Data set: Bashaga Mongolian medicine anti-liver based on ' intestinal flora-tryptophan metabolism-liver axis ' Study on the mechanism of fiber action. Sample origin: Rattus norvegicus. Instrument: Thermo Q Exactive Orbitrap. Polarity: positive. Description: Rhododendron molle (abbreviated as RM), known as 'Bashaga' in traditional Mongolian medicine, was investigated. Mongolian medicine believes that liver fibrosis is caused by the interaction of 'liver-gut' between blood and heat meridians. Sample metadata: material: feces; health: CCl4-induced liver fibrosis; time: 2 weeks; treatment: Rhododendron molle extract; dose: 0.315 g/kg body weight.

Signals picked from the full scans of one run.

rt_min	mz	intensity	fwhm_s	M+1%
11.12	451.3175	6.7e5	13	-
11.12	483.3448	6.1e5	34	-
11.12	465.3343	4.5e5	15	-
11.12	769.5056	4.3e5	19	-
11.12	162.9070	2.6e5	39	-
11.12	612.3222	2.3e5	26	-
11.12	374.2245	2.3e5	39	-
11.16	455.3458	2.6e6	11	40
11.16	443.3517	2.6e6	9	-
11.16	892.6553	1.8e6	6	-
11.16	457.8225	1.8e6	11	66
11.16	462.3676	1.4e6	6	-
11.16	720.5250	1.4e6	21	37
11.16	469.3651	1.4e6	6	-
11.16	399.3984	9.9e5	39	-
11.16	165.0910	9.7e5	17	-
11.16	446.8319	7.7e5	6	-
11.16	200.2247	7.3e5	15	-
11.16	384.3831	7.2e5	13	-
11.16	163.1481	6.3e5	19	-
11.16	135.1168	6.0e5	17	-
11.16	725.4796	3.8e5	17	-
11.16	681.4539	2.7e5	17	-
11.19	435.8096	1.3e6	6	56
11.19	676.4983	1.2e6	21	36
11.19	331.2627	1.2e6	11	-
11.19	575.4667	1.0e6	28	39
11.19	445.3676	7.2e5	24	-
11.19	632.4730	7.2e5	19	-
11.19	367.3358	6.8e5	21	33
11.19	149.1325	6.1e5	21	-
11.19	414.3034	5.0e5	13	-
11.19	438.2874	4.8e5	11	-
11.19	121.1014	4.3e5	9	-
11.19	400.3287	3.7e5	28	-
11.19	287.2730	2.3e5	24	-
11.19	200.3129	2.1e5	30	-
11.19	200.2587	2.0e5	43	-
11.23	465.3702	2.2e6	11	29
11.23	421.3096	2.1e6	9	-
